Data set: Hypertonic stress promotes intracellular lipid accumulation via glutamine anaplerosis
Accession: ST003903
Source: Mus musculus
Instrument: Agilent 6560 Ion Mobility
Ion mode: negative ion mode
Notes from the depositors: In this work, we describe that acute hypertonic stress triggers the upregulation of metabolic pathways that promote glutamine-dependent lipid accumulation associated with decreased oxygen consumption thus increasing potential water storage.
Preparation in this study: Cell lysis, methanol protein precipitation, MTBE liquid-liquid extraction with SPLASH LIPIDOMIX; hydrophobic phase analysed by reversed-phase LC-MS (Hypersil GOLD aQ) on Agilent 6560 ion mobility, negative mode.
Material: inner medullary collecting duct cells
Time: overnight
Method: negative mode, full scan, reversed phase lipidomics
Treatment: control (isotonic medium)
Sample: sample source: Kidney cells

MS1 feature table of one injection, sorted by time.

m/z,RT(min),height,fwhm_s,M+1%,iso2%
166.994,9.29,8.0e3,37,-,-
536.371,9.31,1.4e4,9,36,-
397.013,9.32,1.1e4,151,-,-
369.003,9.34,1.2e4,34,-,-
425.014,9.34,9.5e3,265,-,-
212.998,9.34,8.9e3,84,-,-
829.593,9.36,1.7e4,10,57,-
299.003,9.36,1.1e4,37,-,-
477.020,9.36,1.1e4,166,-,-
321.007,9.36,1.1e4,75,-,-
336.999,9.36,1.1e4,12,-,-
427.015,9.36,1.0e4,298,-,-
244.984,9.36,9.3e3,12,-,-
252.991,9.36,8.4e3,55,-,-
170.987,9.36,8.2e3,221,-,-
562.387,9.37,1.3e4,15,-,-
419.016,9.37,1.0e4,30,-,-
228.991,9.37,9.1e3,212,-,-
301.005,9.39,1.2e4,210,-,-
231.004,9.39,1.1e4,34,-,-
230.987,9.39,1.1e4,34,-,-
479.020,9.39,1.1e4,285,-,-
218.998,9.39,1.0e4,13,-,-
271.007,9.39,8.1e3,10,-,-
274.999,9.41,1.2e4,197,-,-
283.004,9.41,1.2e4,59,-,-
273.009,9.41,1.1e4,16,-,-
297.001,9.41,1.0e4,16,-,-
251.003,9.41,9.1e3,45,-,-
245.003,9.41,8.6e3,11,-,-
287.000,9.42,1.3e4,18,-,-
285.000,9.42,1.1e4,60,-,-
375.006,9.42,1.0e4,204,-,-
461.019,9.42,9.7e3,260,-,-
162.983,9.42,9.5e3,115,-,-
293.000,9.42,9.1e3,18,-,-
265.009,9.42,8.2e3,8,-,-
367.009,9.44,1.2e4,258,-,-
347.007,9.44,9.9e3,51,-,-
337.028,9.44,9.0e3,12,-,-
